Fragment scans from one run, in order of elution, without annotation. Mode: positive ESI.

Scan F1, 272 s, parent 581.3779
196.952:82 299.134:79 321.802:68 355.270:65 382.294:100 400.906:71 411.109:53 478.903:53 548.810:79 565.455:59 567.290:76

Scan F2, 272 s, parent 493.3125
132.988:8 204.013:12 264.119:11 282.855:9 300.807:11 303.235:13 318.856:13 328.964:10 383.798:10 420.931:9 428.123:8 440.835:8 469.160:8 493.315:100

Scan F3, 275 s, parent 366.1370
123.082:62 137.058:100 184.883:87 260.322:64 303.106:45 310.758:49 339.897:68 342.847:34 366.136:38

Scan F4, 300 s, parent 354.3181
75.028:19 99.060:13 101.040:15 113.075:10 145.109:12 147.083:17 154.118:13 209.229:10 295.235:10 313.291:31 314.288:15 331.300:100 332.299:26 354.314:27

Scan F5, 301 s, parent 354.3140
75.027:19 77.006:12 85.044:12 97.099:10 117.072:30 121.066:16 131.098:10 159.121:10 187.144:10 313.296:13 314.300:12 331.303:100 332.303:35 354.315:73

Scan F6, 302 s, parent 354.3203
75.025:12 98.018:11 113.076:26 131.088:39 147.081:15 161.102:16 232.210:10 244.225:10 295.275:13 313.288:41 331.302:100 332.311:24 349.312:17 354.323:81

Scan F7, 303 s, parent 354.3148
75.025:9 95.016:10 101.041:19 103.058:8 117.071:19 123.980:8 129.072:13 131.088:8 313.289:44 314.296:29 331.305:86 332.304:27 333.306:18 354.314:100

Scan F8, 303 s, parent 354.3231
77.005:13 89.043:9 95.015:23 101.040:20 109.099:13 117.076:13 118.070:10 289.252:12 313.295:34 314.305:28 331.302:100 332.304:22 352.218:10 354.319:63

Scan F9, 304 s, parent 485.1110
115.962:9 204.922:5 226.060:5 234.110:9 258.184:7 275.821:5 353.270:6 400.724:4 427.843:6 436.023:6 459.147:4 463.018:6 485.110:100

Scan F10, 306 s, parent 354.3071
75.026:6 113.076:12 115.092:6 117.075:12 127.095:12 131.088:10 147.081:11 191.151:6 239.886:6 253.282:13 313.293:23 331.216:8 331.303:100 332.306:16

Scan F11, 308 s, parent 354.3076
80.948:18 81.075:12 85.049:15 99.116:13 101.041:12 111.060:12 113.077:19 162.005:12 295.283:17 312.205:15 313.295:18 331.300:100 332.306:53 338.342:25

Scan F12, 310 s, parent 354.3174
77.006:37 79.020:15 114.137:12 131.067:12 131.087:27 295.265:15 296.290:15 313.292:35 314.293:13 331.302:100 332.302:29 338.350:32 350.317:13 354.314:61

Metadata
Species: Homo sapiens
Mass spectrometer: maXis
Run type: standard
Project: DrugMetabolism
Repository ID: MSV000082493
